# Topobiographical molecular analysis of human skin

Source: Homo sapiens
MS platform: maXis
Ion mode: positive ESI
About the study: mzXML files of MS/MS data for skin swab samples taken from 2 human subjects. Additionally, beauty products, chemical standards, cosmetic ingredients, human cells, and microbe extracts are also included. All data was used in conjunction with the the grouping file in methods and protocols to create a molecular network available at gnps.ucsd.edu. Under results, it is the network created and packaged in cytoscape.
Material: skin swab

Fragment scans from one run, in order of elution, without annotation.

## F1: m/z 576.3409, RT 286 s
tall, above 30% of base peak at m/z 261.109 337.102 365.136.
medium, 5-30% at m/z 121.101 143.106 221.079 307.184 338.105 366.130 409.262 417.247 539.345 541.301 574.289.

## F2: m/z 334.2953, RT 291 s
tall, above 30% of base peak at m/z 105.031 149.059 150.064 316.282 334.292.
medium, 5-30% at m/z 130.071 139.107 154.052 250.104 268.112 297.199 299.194 315.214 332.313.

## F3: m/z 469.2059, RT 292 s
tall, above 30% of base peak at m/z 469.202.
medium, 5-30% at m/z 105.069 119.084 147.117 261.111 409.185 435.272.
short, below 5% at m/z 131.085 177.125 209.151 227.057 267.168 453.249 459.175.

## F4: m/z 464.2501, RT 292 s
tall, above 30% of base peak at m/z 147.115 387.203.
medium, 5-30% at m/z 105.066 119.084 207.138 209.153 245.154 261.112 315.187 388.204 430.240 431.250 462.258 462.292.

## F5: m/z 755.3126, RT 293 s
tall, above 30% of base peak at m/z 755.307.
medium, 5-30% at m/z 117.068 131.084 154.075 169.099 177.090 184.070 195.112 196.119 325.143 413.755 753.340 753.373 753.466.

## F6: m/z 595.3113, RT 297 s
tall, above 30% of base peak at m/z 595.308.
medium, 5-30% at m/z 133.098 151.076 185.138 249.143 251.124 279.154 351.229 365.134 409.214 416.160 581.396 593.268 593.327.

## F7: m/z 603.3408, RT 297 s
tall, above 30% of base peak at m/z 365.136.
medium, 5-30% at m/z 107.083 123.078 125.098 227.129 261.107 337.101 366.136 415.227 463.274 567.316 584.328 585.324 603.344.

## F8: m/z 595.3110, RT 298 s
tall, above 30% of base peak at m/z 595.310.
medium, 5-30% at m/z 97.069 107.081 123.078 249.143 262.107 297.244 309.138 314.150 359.180 450.234 575.349 577.336 593.332.

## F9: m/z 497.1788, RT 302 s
tall, above 30% of base peak at m/z 497.177.
medium, 5-30% at m/z 261.107.
short, below 5% at m/z 95.087 137.091 199.102 209.050 229.149 231.117 258.074 295.061 377.277 445.329 495.260 495.335.

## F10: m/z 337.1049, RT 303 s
tall, above 30% of base peak at m/z 337.104.
medium, 5-30% at m/z 165.088 174.137 192.087 219.868 260.071 274.208 276.207 293.213 319.191 335.180 335.222.
short, below 5% at m/z 101.058 179.101.

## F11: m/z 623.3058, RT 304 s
tall, above 30% of base peak at m/z 623.301.
medium, 5-30% at m/z 621.305 621.358 621.401.
short, below 5% at m/z 126.098 143.107 219.135 228.127 262.128 337.097 415.228 585.331 605.328 607.361.

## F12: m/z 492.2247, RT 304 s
tall, above 30% of base peak at m/z 105.033 117.089 149.059 193.085 341.098.
medium, 5-30% at m/z 106.036 149.025 163.076 194.090 211.093 249.105 265.107 309.129 342.110.

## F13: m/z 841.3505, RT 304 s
tall, above 30% of base peak at m/z 841.347.
medium, 5-30% at m/z 95.050 107.045 117.069 119.081 131.082 141.091 143.085 167.080 179.086 221.134 279.175 541.236 839.325.

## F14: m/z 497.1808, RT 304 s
tall, above 30% of base peak at m/z 497.177.
medium, 5-30% at m/z 261.108.
short, below 5% at m/z 109.063 129.051 163.073 211.162 217.156 227.125 233.116 262.110 443.307 477.336 495.299 495.309.

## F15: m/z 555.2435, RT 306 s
tall, above 30% of base peak at m/z 555.239.
medium, 5-30% at m/z 125.094 131.086 173.129 174.138 227.125 245.137 261.107 400.246 505.348 537.355 539.282 539.318 553.325.

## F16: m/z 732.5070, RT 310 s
tall, above 30% of base peak at m/z 316.318 318.299.
medium, 5-30% at m/z 119.083 177.054 227.126 238.249 282.277 317.324 319.303 320.306 415.210 437.192 438.194 729.385.

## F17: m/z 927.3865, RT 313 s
tall, above 30% of base peak at m/z 923.011 927.382.
medium, 5-30% at m/z 131.085 139.076 169.100 207.113 305.192 344.311 463.247 567.262 568.251 627.283 687.284 924.015.

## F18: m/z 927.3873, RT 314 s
tall, above 30% of base peak at m/z 927.382.
medium, 5-30% at m/z 107.084 157.103 193.099 305.188 344.313 387.186 507.235 567.262 923.014 924.020.
short, below 5% at m/z 227.136 247.145 525.256.

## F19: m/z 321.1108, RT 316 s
tall, above 30% of base peak at m/z 321.107.
medium, 5-30% at m/z 164.076 177.092 199.062 210.089 243.055 265.142 273.152 319.190.
short, below 5% at m/z 105.036 207.140 225.102 255.049 303.151.

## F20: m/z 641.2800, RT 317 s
tall, above 30% of base peak at m/z 641.277.
medium, 5-30% at m/z 105.067 117.071 119.085 129.068 143.084 157.098 199.147 329.166 581.252 638.303.
short, below 5% at m/z 163.074 278.043 639.334.

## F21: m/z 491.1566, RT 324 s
tall, above 30% of base peak at m/z 334.095.
medium, 5-30% at m/z 105.033 149.059 335.098 475.105 476.109.
short, below 5% at m/z 267.052 371.079.

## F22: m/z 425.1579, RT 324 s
tall, above 30% of base peak at m/z 425.154.
medium, 5-30% at m/z 135.079 143.107 149.062 149.094 197.014 249.149 261.088 280.159 291.039 341.149 415.195 423.193 423.274.

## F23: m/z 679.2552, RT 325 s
tall, above 30% of base peak at m/z 337.103 365.136.
medium, 5-30% at m/z 338.107 365.228 366.138 677.258.
short, below 5% at m/z 107.086 131.085 353.068.

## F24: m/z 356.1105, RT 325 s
tall, above 30% of base peak at m/z 149.058.
medium, 5-30% at m/z 105.033 179.006 227.123 317.337 356.105.
short, below 5% at m/z 110.108 143.104 153.081 181.087 314.668 326.170.

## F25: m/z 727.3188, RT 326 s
tall, above 30% of base peak at m/z 727.315.
medium, 5-30% at m/z 95.081 105.070 117.070 119.083 131.082 183.112 189.089 197.131 225.164 337.101 406.236 411.234 725.403.

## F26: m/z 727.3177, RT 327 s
tall, above 30% of base peak at m/z 727.313.
medium, 5-30% at m/z 95.084 115.051 117.072 124.083 143.086 149.098 155.085 225.159 258.280 337.108 389.230 487.227 725.395.

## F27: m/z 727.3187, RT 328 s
tall, above 30% of base peak at m/z 727.310.
medium, 5-30% at m/z 107.050 107.081 169.100 183.112 184.120 207.133 225.166 268.164 277.189 337.102 383.205 725.306 725.407.

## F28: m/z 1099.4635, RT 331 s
tall, above 30% of base peak at m/z 1099.454.
medium, 5-30% at m/z 191.084 198.104 209.131 477.258 679.307 739.323 799.347 859.366 919.385 920.386 1094.497 1095.501 1096.494.

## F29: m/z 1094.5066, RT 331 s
tall, above 30% of base peak at m/z 1094.500.
medium, 5-30% at m/z 155.084 171.113 181.096 197.129 205.100 231.117 233.125 271.146 417.238 799.338 919.384 957.436 979.417.

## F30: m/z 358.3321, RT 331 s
tall, above 30% of base peak at m/z 105.032 163.074.
medium, 5-30% at m/z 164.076 201.115 322.308.
short, below 5% at m/z 107.069 118.046 142.058 227.177 241.050 261.212 337.673 341.274 356.286.

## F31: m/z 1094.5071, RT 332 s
tall, above 30% of base peak at m/z 777.371 1094.501.
medium, 5-30% at m/z 129.070 153.069 181.098 193.093 219.116 237.125 243.122 299.178 537.279 739.332 919.388 1017.460.

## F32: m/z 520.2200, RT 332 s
tall, above 30% of base peak at m/z 105.033 149.058 293.102.
medium, 5-30% at m/z 99.043 150.062 193.085 194.089 294.102 337.127 338.126 469.315 487.350 503.188 520.220.

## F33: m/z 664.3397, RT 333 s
tall, above 30% of base peak at m/z 337.101 349.196 664.336.
medium, 5-30% at m/z 94.074 147.076 321.178 338.110 355.205 365.134 405.262 439.252 625.346 645.452 662.396.

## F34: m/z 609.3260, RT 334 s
tall, above 30% of base peak at m/z 609.323.
medium, 5-30% at m/z 107.084 142.044 205.119 212.128 221.108 227.125 262.729 301.720 349.238 352.154 606.353 607.308 607.353.

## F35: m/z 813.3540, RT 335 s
tall, above 30% of base peak at m/z 813.350.
medium, 5-30% at m/z 117.069 119.082 121.096 133.063 133.099 141.069 166.077 195.112 208.120 251.181 252.182 633.276 809.390.

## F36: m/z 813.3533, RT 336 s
tall, above 30% of base peak at m/z 813.351.
medium, 5-30% at m/z 117.066 195.116 197.126 251.182 311.205 393.189 732.360 733.359.
short, below 5% at m/z 135.080 157.097 184.114 433.257 811.438.

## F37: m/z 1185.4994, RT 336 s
tall, above 30% of base peak at m/z 1185.490.
medium, 5-30% at m/z 207.113 705.326 885.394 945.412 946.422 1005.430 1006.434 1065.448 1066.457 1125.461 1126.463 1181.547 1182.536.

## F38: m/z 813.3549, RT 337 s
tall, above 30% of base peak at m/z 813.348.
medium, 5-30% at m/z 93.068 119.086 219.097 227.056 251.180 311.197 337.094 513.252 527.297 778.480 809.399 811.395 811.467.

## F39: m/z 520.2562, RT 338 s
tall, above 30% of base peak at m/z 105.032 117.089 163.074.
medium, 5-30% at m/z 125.002 143.108 149.024 164.078 184.072 221.120 222.129 265.105 369.131 370.134 517.321.

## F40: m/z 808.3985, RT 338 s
tall, above 30% of base peak at m/z 105.069 121.102 129.068 197.130 209.126 371.221 431.243 491.264 492.265 731.345 732.346 791.451 794.459 808.394.

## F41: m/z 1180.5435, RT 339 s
tall, above 30% of base peak at m/z 1180.533.
medium, 5-30% at m/z 95.048 141.065 155.083 209.133 265.156 328.194 383.231 765.339 825.392 885.392 945.414 1005.430 1065.454.

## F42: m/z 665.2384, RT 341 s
tall, above 30% of base peak at m/z 337.103 351.119.
medium, 5-30% at m/z 117.068 143.117 203.145 338.106 339.097 352.121 353.129 385.216 644.371 662.378 663.330 663.397.

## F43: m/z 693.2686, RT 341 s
tall, above 30% of base peak at m/z 351.119 365.135 366.136.
medium, 5-30% at m/z 167.105 175.143 261.142 337.100 352.119 558.731 655.410 657.417 672.340 690.355 691.440.

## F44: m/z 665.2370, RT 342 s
tall, above 30% of base peak at m/z 337.103 351.119.
medium, 5-30% at m/z 338.105 339.108 352.120 354.123 401.851 662.372 663.322 663.338 663.405.
short, below 5% at m/z 223.139 648.846 663.357.

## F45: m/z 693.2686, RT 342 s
tall, above 30% of base peak at m/z 351.118 365.135.
medium, 5-30% at m/z 109.103 147.114 233.152 352.121 366.138 367.138 465.296 655.451 675.344 679.473 689.398 691.445.

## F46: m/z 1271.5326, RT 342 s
tall, above 30% of base peak at m/z 1091.465 1151.489 1211.509 1271.528.
medium, 5-30% at m/z 197.126 469.270 529.307 649.349 911.406 971.417 1031.442 1092.472 1152.494 1212.513.

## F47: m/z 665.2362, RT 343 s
tall, above 30% of base peak at m/z 337.103 351.119.
medium, 5-30% at m/z 107.083 111.078 135.122 184.071 309.207 338.105 339.104 352.119 353.135 365.135 663.325 663.369.

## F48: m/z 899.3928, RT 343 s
tall, above 30% of base peak at m/z 899.389.
medium, 5-30% at m/z 105.070 107.084 119.049 119.084 183.116 195.114 223.149 227.129 249.162 277.191 479.239 599.276 818.373.

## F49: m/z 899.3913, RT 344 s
tall, above 30% of base peak at m/z 899.388.
medium, 5-30% at m/z 133.100 143.083 145.100 195.117 207.119 249.166 337.212 479.241 599.278 819.382 895.431 896.436 897.469.

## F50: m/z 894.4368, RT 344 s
tall, above 30% of base peak at m/z 117.067 131.085 171.115 197.128 207.113 277.196 337.213 517.275 817.382 818.383 894.439.
medium, 5-30% at m/z 209.136 248.160 819.392.

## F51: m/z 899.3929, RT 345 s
tall, above 30% of base peak at m/z 899.386.
medium, 5-30% at m/z 117.071 129.069 143.083 159.117 195.117 208.120 479.242 599.285 818.398 896.445 896.534 897.415 897.470.

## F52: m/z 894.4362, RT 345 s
tall, above 30% of base peak at m/z 105.068 131.083 223.147 277.193 817.385 894.430.
medium, 5-30% at m/z 93.068 117.069 129.069 337.211 457.255 539.286 599.265 758.357.

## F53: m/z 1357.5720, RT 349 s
tall, above 30% of base peak at m/z 1237.527 1297.547 1357.568.
medium, 5-30% at m/z 676.355 937.425 1057.460 1118.473 1177.497 1178.513 1238.529 1298.558 1299.541 1353.596 1354.607.

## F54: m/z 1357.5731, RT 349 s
tall, above 30% of base peak at m/z 1357.567.
medium, 5-30% at m/z 205.099 1057.461 1118.486 1177.504 1237.521 1238.529 1239.537 1297.554 1298.562 1299.544 1352.599 1353.632 1354.603.

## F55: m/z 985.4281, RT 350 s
tall, above 30% of base peak at m/z 985.426.
medium, 5-30% at m/z 153.067 210.136 303.204 363.230 427.080 507.267 565.276 625.293 745.324 804.668 904.421 981.438 983.472.

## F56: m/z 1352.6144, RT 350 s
tall, above 30% of base peak at m/z 555.315 1117.481 1177.499 1237.534 1297.545 1298.563 1352.610.
medium, 5-30% at m/z 231.108 291.173 385.221 495.291 615.327 795.401 1238.530.

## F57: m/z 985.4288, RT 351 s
tall, above 30% of base peak at m/z 985.424.
medium, 5-30% at m/z 105.070 117.068 144.089 145.099 155.083 179.080 193.095 195.113 303.208 505.248 671.437 685.318 981.474.

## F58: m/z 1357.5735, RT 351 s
tall, above 30% of base peak at m/z 1237.528 1297.550 1357.567.
medium, 5-30% at m/z 615.323 937.426 997.445 1057.448 1117.481 1177.500 1178.520 1238.531 1239.520 1298.549 1353.596.

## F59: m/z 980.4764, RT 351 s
tall, above 30% of base peak at m/z 119.085 141.065 903.425 980.468.
medium, 5-30% at m/z 117.067 129.072 145.100 167.083 169.099 197.134 303.209 363.232 603.306 904.428.

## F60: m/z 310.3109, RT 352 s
tall, above 30% of base peak at m/z 310.308.
medium, 5-30% at m/z 115.054 135.082 167.061 244.172 251.204 275.210 277.209 286.748 291.195 292.303 293.207 294.216 294.340.
